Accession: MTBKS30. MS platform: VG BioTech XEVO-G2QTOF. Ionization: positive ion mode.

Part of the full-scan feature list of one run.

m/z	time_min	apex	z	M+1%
433.236	7.25	1.3e3	1	36
397.211	7.25	1.5e2	-	-
435.253	7.39	1.3e3	1	23
265.158	7.39	1.3e2	-	-
206.108	7.39	5.2e1	-	-
497.268	7.59	1.9e2	-	-
479.256	7.60	8.0e1	-	-
433.242	7.78	7.4e1	-	-
415.221	7.79	8.3e1	-	-
452.247	7.80	8.0e1	-	-
171.082	7.80	1.1e2	-	-
169.084	7.97	4.0e2	-	-
942.547	7.97	2.5e2	-	-
285.184	7.98	2.9e2	-	-
449.236	8.13	5.1e2	-	-
171.082	8.13	1.3e2	-	-
211.114	8.13	4.1e1	-	-
450.236	8.14	1.4e2	-	-
353.270	8.41	1.4e2	-	-
184.073	8.53	2.4e3	1	6
124.998	8.53	1.0e2	-	-
518.325	8.53	1.4e3	1	28
86.095	8.56	1.0e2	-	-
125.000	8.56	9.9e1	-	-
185.078	8.58	6.5e1	-	-
111.019	8.72	3.7e1	-	-
520.340	9.14	1.4e3	1	34
185.074	9.14	1.7e2	-	-
86.096	9.14	1.4e2	-	-
184.073	9.15	2.1e3	-	-
124.999	9.15	1.6e2	-	-
502.335	9.16	6.1e1	-	-
111.019	9.85	4.3e1	-	-
547.238	10.80	2.4e2	-	-
579.250	10.80	8.9e1	-	-
609.276	10.80	6.9e1	-	-
606.270	10.80	1.1e2	-	-
580.272	10.80	4.0e1	-	-
548.231	10.80	8.8e1	-	-
473.195	10.81	6.0e1	-	-
607.255	10.81	1.8e3	1	37
519.243	10.81	2.4e2	-	-
519.216	10.82	4.0e1	-	-
475.213	10.82	2.1e1	-	-
609.259	10.82	2.1e2	-	-
519.251	10.82	9.3e1	-	-
447.211	10.82	3.6e1	-	-
579.258	10.83	8.2e1	-	-
473.189	10.83	5.5e1	-	-
447.235	10.83	2.8e1	-	-
606.252	10.83	5.5e2	-	-
547.236	10.83	2.1e2	-	-
608.252	10.83	4.7e2	-	-
547.221	10.85	1.1e2	-	-
473.215	10.85	5.4e1	-	-
609.254	10.85	6.9e1	-	-
559.234	11.07	1.1e2	-	-
531.249	11.07	6.5e1	-	-
503.234	11.07	1.3e2	-	-
593.270	11.10	2.9e2	-	-
533.265	11.10	1.8e2	-	-
621.271	11.11	7.9e3	1	47
562.251	11.11	4.7e2	-	-
565.276	11.18	1.5e2	-	-
489.221	11.18	7.9e1	-	-
593.277	11.19	3.8e4	1	43
533.254	11.19	5.1e3	1	36
462.234	11.19	4.0e2	-	-
433.234	11.19	2.5e2	-	-
519.241	11.19	1.2e2	-	-
493.246	11.19	7.7e1	-	-
462.251	11.20	2.3e2	-	-
596.267	11.20	9.7e1	-	-
591.248	11.21	9.8e1	-	-
515.249	11.21	5.6e1	-	-
594.219	11.24	6.8e1	-	-
489.229	11.24	3.9e1	-	-
534.251	11.30	9.2e1	-	-
593.261	11.32	2.2e2	-	-
594.269	11.35	2.4e2	-	-
593.284	11.37	3.7e2	-	-
608.253	11.39	1.0e2	-	-
459.220	11.39	6.8e1	-	-
607.292	11.42	8.5e3	1	51
549.288	11.42	1.1e2	-	-
547.274	11.43	9.1e2	-	-
460.227	11.43	1.8e2	-	-
606.268	11.46	5.6e1	-	-
607.245	11.47	1.1e2	-	-
149.931	11.75	1.9e2	-	-
147.927	11.75	9.7e1	-	-
106.903	11.77	5.4e1	-	-
147.932	11.84	2.0e2	-	-
338.340	11.90	6.9e2	1	24
108.906	11.97	4.1e1	-	-
149.930	12.01	2.0e2	-	-
106.904	12.14	1.0e2	-	-
108.905	12.16	7.9e1	-	-
147.936	12.26	1.4e2	-	-
147.933	12.29	1.3e2	-	-
